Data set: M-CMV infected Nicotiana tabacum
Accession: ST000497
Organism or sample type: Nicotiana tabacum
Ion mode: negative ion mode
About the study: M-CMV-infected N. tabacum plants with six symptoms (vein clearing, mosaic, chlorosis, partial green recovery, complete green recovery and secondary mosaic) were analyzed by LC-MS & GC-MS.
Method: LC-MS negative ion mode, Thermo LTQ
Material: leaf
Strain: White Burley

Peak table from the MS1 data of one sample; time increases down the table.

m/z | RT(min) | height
258.1 | 2.93 | 1.1e3
451.2 | 2.93 | 1.1e3
238.0 | 2.93 | 9.3e2
362.2 | 2.93 | 9.1e2
491.3 | 2.93 | 8.4e2
465.2 | 2.93 | 8.4e2
365.3 | 2.93 | 8.0e2
851.7 | 2.93 | 7.9e2
746.2 | 2.93 | 7.3e2
511.5 | 2.93 | 7.0e2
407.1 | 2.93 | 6.5e2
499.5 | 2.93 | 6.5e2
741.4 | 2.93 | 5.9e2
844.4 | 2.93 | 5.3e2
855.0 | 2.94 | 3.3e3
859.0 | 2.94 | 2.3e3
841.0 | 2.94 | 1.7e3
347.3 | 2.94 | 1.7e3
535.3 | 2.94 | 1.5e3
364.3 | 2.94 | 1.5e3
839.1 | 2.94 | 1.2e3
849.3 | 2.94 | 1.1e3
851.1 | 2.94 | 1.0e3
259.2 | 2.94 | 9.9e2
374.0 | 2.94 | 9.6e2
312.9 | 2.94 | 9.0e2
529.4 | 2.94 | 8.7e2
870.8 | 2.94 | 8.2e2
457.3 | 2.94 | 8.0e2
538.7 | 2.94 | 7.7e2
894.0 | 2.94 | 7.6e2
272.1 | 2.94 | 7.5e2
507.9 | 2.94 | 6.2e2
721.3 | 2.94 | 6.0e2
644.2 | 2.94 | 5.9e2
599.3 | 2.94 | 5.6e2
776.4 | 2.94 | 5.5e2
528.3 | 2.94 | 5.1e2
743.4 | 2.94 | 5.0e2
747.8 | 2.94 | 5.0e2
569.3 | 2.94 | 4.9e2
305.2 | 2.95 | 1.7e3
384.2 | 2.95 | 1.7e3
343.4 | 2.95 | 1.4e3
383.4 | 2.95 | 1.0e3
331.4 | 2.95 | 6.7e2
306.3 | 2.95 | 6.6e2
591.3 | 2.95 | 6.4e2
458.4 | 2.95 | 6.1e2
572.5 | 2.95 | 5.9e2
308.2 | 2.95 | 4.9e2
522.3 | 2.95 | 4.8e2
602.1 | 2.96 | 1.9e3
322.3 | 2.96 | 1.1e3
229.1 | 2.96 | 1.0e3
549.4 | 2.96 | 8.9e2
332.1 | 2.96 | 8.3e2
273.0 | 2.96 | 6.9e2
307.2 | 2.96 | 5.2e2
351.0 | 2.97 | 1.7e3
437.2 | 2.97 | 1.6e3
724.4 | 2.97 | 1.4e3
375.2 | 2.97 | 1.1e3
464.2 | 2.97 | 8.3e2
601.4 | 2.97 | 8.2e2
750.0 | 2.97 | 6.7e2
647.2 | 2.97 | 6.0e2
533.3 | 2.97 | 5.5e2
675.6 | 2.97 | 4.8e2
551.4 | 2.97 | 1.5e3
656.1 | 2.97 | 7.1e2
316.3 | 2.97 | 6.2e2
427.0 | 2.98 | 3.0e3
565.3 | 2.98 | 4.8e2
293.1 | 2.99 | 2.6e3
519.1 | 2.99 | 1.9e3
499.2 | 2.99 | 1.6e3
719.3 | 2.99 | 1.1e3
377.2 | 2.99 | 7.1e2
463.3 | 2.99 | 5.9e2
490.3 | 2.99 | 5.5e2
714.2 | 2.99 | 5.1e2
366.2 | 3.00 | 1.8e3
250.2 | 3.00 | 1.5e3
96.1 | 3.00 | 1.1e3
340.2 | 3.00 | 4.9e2
331.0 | 3.01 | 1.1e3
411.2 | 3.02 | 9.5e2
887.4 | 3.02 | 8.0e2
495.4 | 3.02 | 5.8e2
385.3 | 3.02 | 3.5e3
357.2 | 3.02 | 2.7e3
392.2 | 3.02 | 1.2e3
272.5 | 3.02 | 6.6e2
227.1 | 3.03 | 2.6e3
205.1 | 3.03 | 1.8e3
160.3 | 3.03 | 1.3e3
341.1 | 3.03 | 9.0e2
697.3 | 3.03 | 6.1e2
342.2 | 3.03 | 5.3e2
